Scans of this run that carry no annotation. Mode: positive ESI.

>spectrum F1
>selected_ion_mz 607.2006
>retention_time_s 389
270.3147  100 | 271.3212  20 | 301.1830  13 | 272.3195  13 |
352.2256  12 | 496.2828  11 | 495.2858  10 | 235.1353  8 |
493.2720  8 | 149.0613  8 | 296.1378  7 | 135.0074  7 |
199.1472  7 | 105.0720  6 | 199.1809  6 | 205.9654  6 |
273.1059  6 | 294.1417  6 | 489.2900  6 | 256.1183  6 |
270.1886  6 | 241.1003  6 | 357.0878  6 | 301.1421  6 |
468.1960  6 | 262.1003  6 | 267.1200  6 | 353.2356  6 |
415.1295  6 | 331.2288  6 | 417.1084  6 | 427.1104  6 |
529.3189  6 | 144.9845  6 | 274.9810  6 | 304.8944  6
END

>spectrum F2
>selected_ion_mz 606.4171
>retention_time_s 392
270.3150  100 | 271.3182  22 | 272.3164  8 | 301.1805  7 |
271.2565  5 | 159.1303  4 | 219.0381  4 | 173.1035  4 |
456.0882  3 | 251.1763  3 | 241.1158  3 | 133.1276  3 |
156.0992  3 | 254.1196  3 | 545.2377  3 | 584.7811  3 |
269.1562  3 | 418.1900  3 | 251.1344  3 | 204.1165  3 |
185.1288  3 | 318.0766  3 | 360.1409  3 | 456.3092  3 |
250.1486  3 | 589.3799  3 | 293.0883  3 | 359.1360  3 |
375.1074  3 | 496.2863  3 | 587.2662  3 | 183.1098  2 |
352.6579  2 | 467.2710  2 | 111.1198  2 | 397.1466  2
END

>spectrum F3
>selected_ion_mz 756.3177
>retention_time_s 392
420.2272  100 | 421.2284  26 | 422.2246  26 | 359.1390  13 |
402.2140  13 | 423.2299  9 | 361.1314  5 | 404.2135  4 |
414.2561  3 | 403.2179  3 | 229.1550  2 | 360.1394  2 |
405.2162  2 | 421.1124  2
END

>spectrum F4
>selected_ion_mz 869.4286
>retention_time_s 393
446.2444  100 | 448.2420  27 | 447.2469  24 | 449.2433  6
END

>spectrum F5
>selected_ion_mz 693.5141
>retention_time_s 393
424.2596  100 | 197.0724  45 | 425.2628  38 | 392.2342  38 |
426.2585  32 | 214.0973  27 | 359.1383  25 | 394.2318  18 |
196.0887  18 | 199.0700  15 | 215.1036  11 | 271.3239  10 |
446.2469  10 | 393.2310  9 | 427.2587  9 | 198.0877  8 |
270.3168  8 | 222.0667  6 | 361.1322  6 | 426.2986  6 |
216.0971  6 | 339.2592  5 | 414.0710  5 | 161.0990  5 |
200.0750  5 | 526.2753  5 | 199.1137  5 | 224.0993  5 |
375.2601  4 | 639.3994  4 | 95.0508  4 | 339.1566  4 |
181.0857  4 | 206.1483  4 | 273.0974  4 | 443.7411  4
END

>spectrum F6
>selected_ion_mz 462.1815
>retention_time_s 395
207.1411  100 | 108.0792  93 | 189.1276  83 | 199.1169  83 |
271.1680  82 | 460.2245  81 | 212.0028  72 | 135.0887  71 |
153.1015  68 | 93.0694  67 | 458.1780  67 | 131.0882  64 |
428.0496  64 | 163.1423  62 | 176.1115  62 | 232.1587  62 |
423.1203  62 | 447.2567  62 | 459.1878  62 | 145.0999  61 |
174.1368  61 | 230.2046  61 | 358.1084  61 | 430.0607  61 |
459.3584  61 | 404.7606  57 | 441.2894  57 | 460.3867  57 |
266.1429  56 | 364.2715  56 | 135.1164  53 | 243.1783  53 |
320.1444  53 | 249.1182  51 | 298.1827  51 | 299.1798  51
END

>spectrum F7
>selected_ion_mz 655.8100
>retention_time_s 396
443.2360  100 | 444.2324  61 | 443.7336  46 | 444.7326  39 |
161.0930  33 | 445.7316  18 | 445.2396  16 | 446.2221  12 |
498.1786  10 | 425.2443  9 | 149.0989  8 | 169.0937  8 |
448.2444  8 | 457.1990  8 | 426.2372  7 | 508.2139  7 |
653.4122  7 | 178.1240  7 | 395.0253  7 | 416.7317  7 |
445.3106  7 | 425.7589  7 | 223.0887  6 | 289.1750  6 |
161.1182  6 | 269.1340  6 | 397.1991  6 | 183.0618  6 |
386.2604  6 | 446.7308  6 | 150.9526  6 | 191.1384  6 |
311.2435  6 | 457.7138  6 | 370.2727  6 | 555.3666  6
END

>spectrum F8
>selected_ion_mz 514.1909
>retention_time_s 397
446.2435  100 | 448.2436  39 | 447.2444  27 | 449.2424  12 |
410.2665  7 | 161.0962  6 | 335.1206  5 | 406.1105  4 |
512.2206  4 | 380.2080  4 | 210.1153  4 | 143.0914  4 |
446.3987  4 | 386.1197  4 | 354.1361  4 | 162.0995  4 |
423.2479  4 | 208.0240  4 | 280.1891  4 | 289.1920  4 |
348.1154  4 | 273.1471  4 | 380.1576  4 | 123.0447  3 |
352.2180  3 | 424.7752  3 | 456.2040  3 | 481.3451  3 |
487.2075  3 | 178.1211  3 | 405.1569  3 | 229.0227  3 |
244.1783  3 | 149.0592  3 | 161.1233  3 | 229.0619  3
END

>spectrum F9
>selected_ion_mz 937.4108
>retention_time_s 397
446.2422  100 | 448.2421  36 | 447.2439  26 | 510.2098  9 |
508.2110  9 | 449.2439  8 | 464.2065  5 | 462.2090  4 |
511.2142  4 | 514.2318  4 | 509.2094  4 | 516.2197  4 |
466.2019  3 | 416.9023  3 | 515.2246  3 | 482.2115  3 |
605.3009  3 | 502.2840  2 | 411.2668  2 | 465.2117  2 |
450.2451  2 | 563.2430  2 | 403.8364  2 | 449.4472  2 |
516.1474  2 | 893.4152  2 | 900.4461  2 | 137.1033  2 |
451.7404  2 | 463.2005  2
END

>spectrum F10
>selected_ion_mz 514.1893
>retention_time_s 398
446.2440  100 | 448.2389  30 | 447.2488  27 | 449.2458  21 |
143.0913  7 | 324.1542  7 | 272.1712  6 | 235.1286  6 |
183.1478  6 | 470.9388  6 | 480.3354  6 | 168.0758  6 |
401.2097  5 | 145.0638  5 | 150.1298  5 | 281.0954  5 |
337.6783  5 | 500.1412  5 | 192.0773  5 | 209.1358  5 |
295.1634  5 | 375.2545  5 | 269.1632  5 | 177.1584  5 |
512.4043  5 | 200.0639  5 | 496.3984  5 | 213.0409  5 |
417.2370  5 | 512.3482  5 | 436.2215  4 | 468.2055  4 |
498.1454  4 | 410.2656  4 | 466.2144  4 | 200.0159  4
END

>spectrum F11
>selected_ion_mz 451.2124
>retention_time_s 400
448.2422  100 | 449.2424  48 | 436.1779  9 | 410.2588  3 |
437.1812  3 | 393.1927  3 | 161.0980  2 | 346.3063  2 |
263.1186  2 | 323.1844  2 | 337.3241  2 | 145.0376  2
END

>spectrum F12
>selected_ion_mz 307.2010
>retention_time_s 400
305.1569  100 | 183.0986  51 | 151.1261  37 | 133.1050  36 |
95.0858  34 | 285.6906  33 | 165.1611  32 | 149.0203  32 |
264.0631  32 | 180.9547  31 | 273.2621  31 | 291.2254  31 |
139.0858  30 | 245.2221  30 | 161.0071  29 | 207.1381  29 |
91.0554  28 | 271.2563  28 | 264.0211  28 | 198.8614  27 |
257.1547  27 | 193.2013  26 | 282.1806  26 | 305.2118  17
END

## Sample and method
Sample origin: Cyanobacteria
Acquired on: maXis
Preparation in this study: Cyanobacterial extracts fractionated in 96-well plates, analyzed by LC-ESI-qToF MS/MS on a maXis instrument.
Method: LC-ESI-qToF MS/MS, maXis
Data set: Cyanobacteria
